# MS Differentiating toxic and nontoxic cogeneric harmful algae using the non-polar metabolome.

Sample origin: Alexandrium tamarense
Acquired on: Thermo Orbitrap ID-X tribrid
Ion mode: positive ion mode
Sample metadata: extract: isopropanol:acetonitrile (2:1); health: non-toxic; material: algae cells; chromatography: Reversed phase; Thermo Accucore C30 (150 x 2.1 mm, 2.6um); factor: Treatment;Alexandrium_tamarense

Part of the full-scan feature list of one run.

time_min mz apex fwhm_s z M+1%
8.08 852.765 4.6e5 3 1 33
8.08 1270.974 4.5e5 4 1 115
8.09 1720.466 3.3e6 3 1 154
8.09 832.739 3.0e6 4 1 57
8.09 948.793 2.8e6 4 1 37
8.09 1626.384 6.0e5 3 1 121
8.09 822.755 3.1e6 3 1 62
8.09 882.755 3.1e6 6 1 56
8.09 797.733 2.8e6 4 1 12
8.09 951.741 1.1e6 4 - -
8.09 523.472 8.7e5 7 1 32
8.09 850.786 8.3e5 3 1 60
8.09 549.488 5.9e5 5 1 53
8.09 1524.337 5.7e5 3 1 137
8.09 495.441 5.5e5 4 - -
8.10 1545.398 2.0e6 3 1 115
8.10 1188.916 1.6e6 9 1 90
8.10 1571.413 1.6e6 3 1 109
8.10 1550.353 1.5e6 3 1 116
8.10 1576.369 1.1e6 3 1 121
8.10 1519.382 9.6e5 3 1 100
8.10 836.771 5.2e5 4 1 62
8.12 1482.273 1.8e6 3 1 91
8.12 1456.257 1.6e6 3 1 109
8.12 1597.427 4.4e5 4 1 146
8.13 1451.302 3.6e6 3 1 93
8.13 1477.317 3.6e6 3 1 110
8.13 928.776 7.7e5 3 1 61
8.14 1092.911 6.0e5 6 - -
8.14 875.790 4.1e5 3 - -
8.15 1553.349 7.3e5 4 - -
8.15 849.774 6.8e5 4 - -
8.15 1392.182 6.3e5 3 - -
8.15 722.560 5.9e5 4 - -
8.15 944.770 5.4e5 4 - -
8.15 1650.462 5.2e5 4 - -
8.16 1508.288 3.0e6 5 1 100
8.16 1623.445 1.0e6 3 1 109
8.16 714.643 8.1e5 6 - -
8.16 1062.869 7.6e5 4 1 66
8.16 1681.410 6.3e5 4 1 121
8.16 934.786 4.2e5 7 - -
8.17 1529.348 3.6e6 4 1 104
8.17 726.643 2.2e6 5 1 37
8.17 1090.904 2.2e6 5 1 82
8.17 173.449 1.1e6 7 - -
8.17 1579.364 9.2e5 4 1 89
8.17 1082.911 7.8e5 5 - -
8.17 1068.895 7.4e5 3 1 74
8.17 547.472 7.1e5 3 - -
8.17 1086.869 6.6e5 6 1 72
8.17 1404.150 6.6e5 4 1 50
8.17 773.570 6.4e5 5 - -
8.17 1054.792 6.3e5 6 - -
8.18 741.654 2.7e6 4 1 41
8.18 1074.848 2.6e6 5 1 78
8.18 825.694 2.4e6 7 1 78
8.18 742.674 2.3e6 6 1 45
8.18 413.308 1.1e6 3 - -
8.18 1731.426 9.2e5 3 1 103
8.18 1118.911 7.1e5 6 1 109
8.18 1660.499 6.2e5 4 1 115
8.18 1003.772 5.1e5 6 - -
8.18 1132.927 5.1e5 5 - -
8.18 877.804 4.6e5 6 - -
8.19 173.448 1.3e6 5 - -
8.19 1536.310 7.3e5 6 - -
8.19 1554.352 6.2e5 4 - -
8.19 1164.916 6.1e5 13 1 66
8.19 705.930 3.9e5 6 - -
8.20 721.557 1.0e6 7 - -
8.20 1053.788 7.4e5 6 - -
8.20 1558.082 4.9e5 3 1 120
8.20 1088.885 1.0e6 8 - -
8.20 1203.914 9.1e5 3 - -
8.20 1133.930 5.3e5 6 - -
8.20 715.646 4.8e5 5 - -
8.20 708.592 4.4e5 3 - -
8.21 1794.485 2.6e6 5 1 158
8.21 1555.364 1.5e6 4 1 112
8.21 1560.319 8.8e5 3 1 117
8.21 1214.932 7.0e5 6 1 110
8.21 1584.097 6.8e5 3 1 111
8.21 1202.911 6.7e5 3 - -
8.21 1095.860 6.2e5 7 1 73
8.21 1866.564 4.6e5 3 1 120
8.21 1627.055 4.3e5 2 1 116
8.22 1190.932 9.6e5 7 1 97
8.22 493.408 5.6e5 4 - -
8.22 1821.495 4.9e5 2 1 153
8.22 1064.885 3.9e5 4 - -
8.23 877.726 3.5e6 6 1 56
8.23 1534.304 1.0e6 3 1 110
8.23 1089.889 8.5e5 7 - -
8.23 1605.380 8.1e5 3 1 96
8.23 1115.904 7.8e5 6 - -
8.23 1166.932 6.2e5 9 - -
8.24 904.776 2.3e6 4 1 65
8.24 1706.446 9.6e5 4 1 110
8.25 875.780 3.4e6 4 1 17
8.25 900.802 1.9e6 4 1 74
8.25 1580.367 8.6e5 5 1 67
8.25 928.833 6.8e5 6 - -
8.25 919.698 5.9e5 3 - -
8.25 1646.278 5.3e5 7 1 111
8.25 914.818 4.9e5 4 - -
8.25 1649.460 4.8e5 4 1 140
8.26 902.817 2.3e6 4 1 71
8.26 951.820 2.1e6 6 - -
8.26 1756.462 1.7e6 5 1 101
8.26 573.488 1.2e6 4 - -
8.26 978.849 1.1e6 5 1 94
8.26 808.739 9.8e5 7 1 49
8.26 856.775 7.3e5 5 1 59
8.26 1126.879 5.2e5 4 - -
8.26 829.727 4.5e5 6 - -
8.26 1700.479 4.5e5 2 - -
8.27 1827.538 2.0e6 3 1 110
8.27 1140.916 1.6e6 5 1 84
8.27 1680.431 1.5e6 3 1 92
8.27 577.519 5.2e5 5 - -
8.27 963.813 4.6e5 4 - -
8.28 874.786 3.4e6 6 - -
8.28 1730.446 1.9e6 5 1 126
8.28 551.503 1.5e6 4 1 30
8.28 887.782 7.2e5 4 - -
8.28 888.802 7.1e5 5 - -
8.28 1216.948 6.6e5 9 - -
8.28 867.684 5.0e5 7 - -
8.28 623.503 4.7e5 4 - -
8.29 173.448 1.5e6 3 - -
8.29 1806.478 8.7e5 4 1 124
8.29 904.735 8.3e5 5 - -
8.29 910.786 8.1e5 6 1 55
8.29 939.821 6.9e5 6 - -
8.29 782.724 6.0e5 9 - -
8.29 969.713 5.4e5 7 - -
8.29 937.796 5.2e5 3 - -
8.29 878.818 4.6e5 3 - -
8.29 964.832 4.2e5 6 1 93
8.30 950.817 2.2e6 6 - -
8.30 952.833 1.9e6 4 1 78
8.30 1850.867 4.8e5 6 - -
8.31 871.758 1.4e6 4 - -
8.31 1598.113 3.9e5 3 1 144
8.31 1780.462 1.2e6 5 1 121
8.31 926.808 1.1e6 6 - -
8.31 938.817 8.2e5 6 - -
8.31 1051.852 6.3e5 5 - -
8.32 1152.895 2.5e6 5 1 86
8.32 917.700 9.3e5 6 1 68
8.32 1734.518 5.7e5 4 1 161
8.32 1167.936 4.6e5 9 - -
8.33 908.807 5.2e5 3 1 54
8.33 1241.951 4.9e5 3 - -
8.34 1868.504 1.6e6 4 1 160
8.34 977.827 5.6e5 2 - -
8.34 1217.951 5.6e5 8 - -
8.35 1168.948 5.4e5 5 - -
8.36 1192.948 1.5e6 7 1 74
8.36 1018.880 1.5e6 4 1 80
8.36 1032.896 1.3e6 4 1 76
8.36 998.817 1.2e6 4 1 61
8.36 834.755 1.1e6 6 1 62
8.36 979.773 8.9e5 4 1 68
8.36 1044.896 6.4e5 3 1 59
8.36 1058.911 4.8e5 4 1 93
8.36 714.643 4.1e5 5 1 31
8.36 1242.964 4.1e5 9 1 118
8.37 953.757 2.5e6 4 1 66
8.38 1147.887 4.2e5 5 1 74
8.39 1142.932 1.3e6 5 1 75
8.39 301.141 5.7e5 7 - -
8.39 1197.903 4.3e5 7 1 75
8.40 413.266 1.3e6 7 1 26
8.41 1095.856 5.5e5 11 1 74
8.42 929.757 1.4e6 4 1 61
8.42 903.741 1.3e6 3 1 66
8.42 1005.788 1.0e6 3 1 77
8.42 968.864 9.5e5 4 1 64
8.42 994.880 8.5e5 4 1 71
8.42 983.883 5.8e5 4 1 30
8.42 1008.895 5.8e5 4 1 77
8.42 732.600 5.6e5 4 1 49
8.42 1126.880 5.3e5 4 1 87
8.42 1070.911 5.1e5 4 1 81
8.42 1116.916 5.0e5 11 - -
8.42 1084.927 4.2e5 3 1 77
8.43 877.726 1.3e6 4 1 67
8.43 942.849 1.2e6 3 1 56
8.43 956.864 7.6e5 3 1 70
8.43 1114.901 7.0e5 17 - -
8.43 436.342 4.2e5 56 1 40
8.43 1092.908 5.4e5 8 - -
8.43 808.697 4.2e5 4 1 77
8.45 876.802 8.5e5 4 - -
8.45 830.719 4.6e5 6 - -
8.45 859.715 3.9e5 5 - -
8.46 860.770 8.0e5 12 1 63
8.46 875.781 6.4e5 4 - -
8.46 1809.538 6.0e5 4 1 112
8.47 1653.491 2.2e6 6 - -
8.47 878.817 1.6e6 4 1 76
8.47 577.519 7.6e5 4 1 41
8.47 1213.031 4.0e5 4 - -
8.48 1632.431 3.7e6 4 1 111
8.48 975.821 1.8e6 5 1 37
8.48 1140.917 1.5e6 10 - -
8.48 1024.833 1.1e6 4 1 73
8.48 864.802 1.0e6 5 1 65
8.48 910.786 7.9e5 4 1 68
8.48 804.744 6.2e5 4 1 62
8.48 1268.979 3.8e5 9 1 86
8.49 1943.523 2.6e6 4 1 137
8.49 1606.415 2.0e6 3 1 118
8.49 523.472 1.3e6 4 1 36
8.49 843.684 8.0e5 6 1 52
8.49 1575.444 7.5e5 3 1 108
8.49 895.698 7.3e5 5 1 54
8.49 549.488 6.7e5 4 1 51
8.49 173.448 6.2e5 4 - -
8.49 1612.129 6.2e5 5 1 154
8.50 801.695 3.6e6 5 1 55
8.50 1942.522 1.3e6 4 - -
8.50 1214.035 4.7e5 4 - -
8.50 1580.400 4.2e5 3 1 95
8.51 1090.901 2.3e6 10 1 68
8.51 916.797 1.5e6 4 1 61
8.51 1141.920 1.3e6 9 - -
8.51 1280.958 7.6e5 5 1 77
8.51 173.449 5.6e5 8 - -
8.51 882.791 5.1e5 6 1 65
8.51 1218.964 3.9e5 12 1 90
8.52 1654.494 2.7e6 6 1 52
8.52 1658.446 1.2e6 7 1 115
8.52 858.791 4.8e5 4 1 80
8.53 877.795 1.9e6 4 - -
8.53 906.791 1.6e6 4 1 50
8.53 900.801 8.3e5 4 1 62
8.53 1118.931 6.7e5 6 1 84
8.54 958.880 3.7e6 4 1 57
8.54 1093.920 1.7e6 8 - -
8.54 1705.522 1.3e6 3 1 140
8.54 890.817 5.0e5 6 1 62
8.54 551.503 3.9e5 6 - -
8.54 921.713 3.9e5 5 1 78
8.54 1679.507 2.2e6 5 1 111
8.54 902.817 1.4e6 5 1 64
8.54 881.748 8.5e5 5 - -
8.54 1710.478 8.0e5 4 1 106
8.54 1731.538 4.4e5 3 1 95
8.54 575.504 4.1e5 5 1 51
8.55 1684.462 1.2e6 5 1 103
8.55 904.833 8.5e5 4 1 52
8.55 1068.917 7.1e5 4 1 78
8.56 876.802 1.8e6 3 - -
8.56 869.700 6.1e5 6 1 62
8.57 1142.932 2.2e6 8 1 78
8.57 1092.916 2.1e6 8 - -
8.57 1116.916 1.3e6 10 1 91
8.57 1171.967 6.6e5 6 1 34
8.57 1244.979 4.6e5 9 1 118
8.57 1162.995 3.8e5 7 1 91
8.58 1097.872 7.4e5 7 1 71
8.58 1094.923 6.8e5 7 - -
8.59 728.659 2.1e6 4 1 52
8.59 1147.887 6.6e5 7 1 79
8.59 798.737 5.1e5 4 - -
8.60 1626.144 1.6e6 4 1 117
8.60 1170.963 6.4e5 6 - -
8.60 1600.128 5.5e5 4 1 130
8.60 1220.979 4.8e5 4 1 96
8.60 733.614 4.0e5 4 1 49
8.62 1154.911 3.1e6 4 1 81
8.62 1133.851 2.6e6 4 1 82
8.62 1198.974 8.6e5 4 1 83
8.62 830.760 7.6e5 4 1 47
8.62 862.786 4.5e5 10 - -
8.63 1212.989 7.5e5 3 1 87
8.65 900.802 1.3e6 5 1 46
8.66 884.806 1.8e6 4 1 63
8.66 955.772 9.4e5 4 1 72
8.67 902.817 1.8e6 4 1 57
8.67 836.770 1.6e6 5 1 63
8.67 1781.553 8.3e5 4 1 100
8.67 1020.895 7.2e5 4 1 67
8.67 945.731 6.8e5 5 1 52
8.67 930.848 5.7e5 4 1 47
8.67 1078.895 5.5e5 5 1 91
8.67 901.796 5.4e5 4 1 58
8.67 1034.911 5.3e5 5 1 60
8.67 1786.509 4.7e5 3 1 138
8.68 974.817 3.2e6 4 1 74
8.68 1831.569 3.9e5 3 1 126
8.69 810.755 1.0e6 4 1 45
8.69 895.715 5.1e5 6 1 66
8.71 898.786 8.5e5 4 1 60
8.72 754.729 4.5e5 4 1 68
8.73 1072.927 8.7e5 4 1 80
8.73 1196.978 5.5e5 7 1 87
8.74 1007.804 1.6e6 4 1 79
8.75 1086.943 7.2e5 4 1 81
8.75 1096.939 4.5e5 9 - -
8.76 981.788 2.7e6 4 1 72
8.76 1046.911 1.9e6 4 1 74
8.76 301.141 5.1e5 14 - -
8.76 1149.903 4.6e5 10 1 81
8.76 1124.891 4.5e5 17 1 78
8.76 1099.888 3.9e5 8 1 66
8.77 1060.927 1.5e6 4 1 81
8.77 1144.948 1.6e6 13 1 84
8.77 1075.888 4.2e5 4 1 65
8.77 226.951 3.9e5 12 - -
8.78 1118.932 2.2e6 12 1 87
8.78 1070.932 1.0e6 5 1 95
8.78 1095.936 9.0e5 11 - -
8.78 1195.967 7.5e5 10 - -
8.78 1122.955 3.9e5 4 1 25
8.79 369.352 1.8e6 4 1 34
8.79 1416.159 1.3e6 4 1 104
8.79 1174.907 5.7e5 11 - -
8.80 1168.948 2.4e6 10 - -
8.80 719.574 1.1e6 4 1 53
8.80 1189.010 4.5e5 10 - -
8.81 1094.932 1.1e6 12 - -
8.81 1170.955 7.7e5 8 - -
8.81 1000.833 4.6e5 4 1 84
8.82 413.266 1.6e6 18 1 30
8.83 926.817 9.2e5 4 1 60
8.84 900.802 1.9e6 4 1 58
8.85 1123.888 5.6e5 13 - -
8.85 1547.371 5.4e5 3 1 98
8.85 1552.326 3.9e5 3 1 110
8.86 882.760 1.7e6 5 - -
8.86 879.811 7.7e5 4 - -
8.87 946.880 3.1e6 5 1 62
8.87 908.807 1.1e6 4 1 51
8.87 904.833 6.8e5 5 1 79
8.88 1169.951 2.2e6 10 - -
8.88 960.895 2.2e6 6 1 67
8.88 1709.553 1.7e6 3 1 119
8.88 1194.964 9.3e5 12 - -
8.88 577.519 8.5e5 4 1 53
8.88 892.833 7.6e5 5 1 82
8.88 1714.509 7.1e5 4 1 127
8.88 778.765 5.0e5 7 1 55
8.88 173.448 4.2e5 4 - -
8.89 1688.493 3.0e6 4 1 114
8.89 906.849 1.5e6 4 1 59
8.89 832.776 1.5e6 4 1 45
8.89 887.746 9.0e5 6 1 68
8.89 923.729 6.8e5 5 1 74
8.89 966.885 5.6e5 6 1 60
8.89 1715.544 5.4e5 3 1 107
8.89 991.716 4.3e5 3 1 66
8.89 1657.522 1.3e6 3 1 90
8.89 871.715 9.3e5 6 1 61
8.89 1663.481 6.9e5 3 1 45
8.89 1173.903 6.1e5 10 - -
8.89 1246.018 4.0e5 5 1 81
8.90 551.503 7.5e5 4 1 32
8.90 952.869 7.5e5 5 1 81
8.90 173.449 4.7e5 4 - -
8.90 1662.478 4.2e5 4 - -
8.91 1120.948 2.5e6 8 1 76
8.91 829.726 1.8e6 5 1 55
8.91 908.864 1.6e6 5 1 54
8.92 894.849 2.1e6 6 1 66
8.92 1096.948 1.4e6 5 1 94
8.92 1146.963 1.3e6 6 1 85
8.92 936.838 1.1e6 4 1 74
8.92 1502.310 7.0e5 4 1 107
8.92 886.822 5.8e5 4 1 73
8.92 1497.355 5.0e5 4 1 111
8.92 1151.919 4.3e5 5 1 70
8.93 1101.903 5.1e5 5 1 79
8.94 1311.172 2.3e6 3 1 102
8.94 664.603 1.7e6 4 1 55
8.94 1026.849 4.3e5 5 1 96
8.95 1170.963 2.4e6 8 1 86
8.95 1316.127 6.7e5 4 1 94
8.95 369.352 5.7e5 4 1 39
8.96 1125.903 8.9e5 8 1 70
8.96 879.810 6.0e5 3 1 18
8.96 1002.849 4.5e5 8 - -
8.96 1205.042 3.9e5 6 1 79
8.97 881.757 2.8e6 6 - -
8.97 1249.010 6.7e5 4 1 95
8.97 883.764 5.4e5 4 1 23
8.97 1191.026 5.0e5 7 1 71
8.97 962.902 4.3e5 4 1 20
8.98 1175.919 8.8e5 8 1 77
8.98 1198.994 7.7e5 4 1 101
8.98 978.864 4.9e5 4 1 88
8.98 1241.042 4.5e5 6 1 95
8.99 226.951 4.5e5 14 - -
9.00 1020.917 4.4e5 4 1 74
9.01 878.796 4.0e5 3 - -
9.02 413.266 2.0e6 30 - -
9.02 1156.927 1.6e6 4 1 79
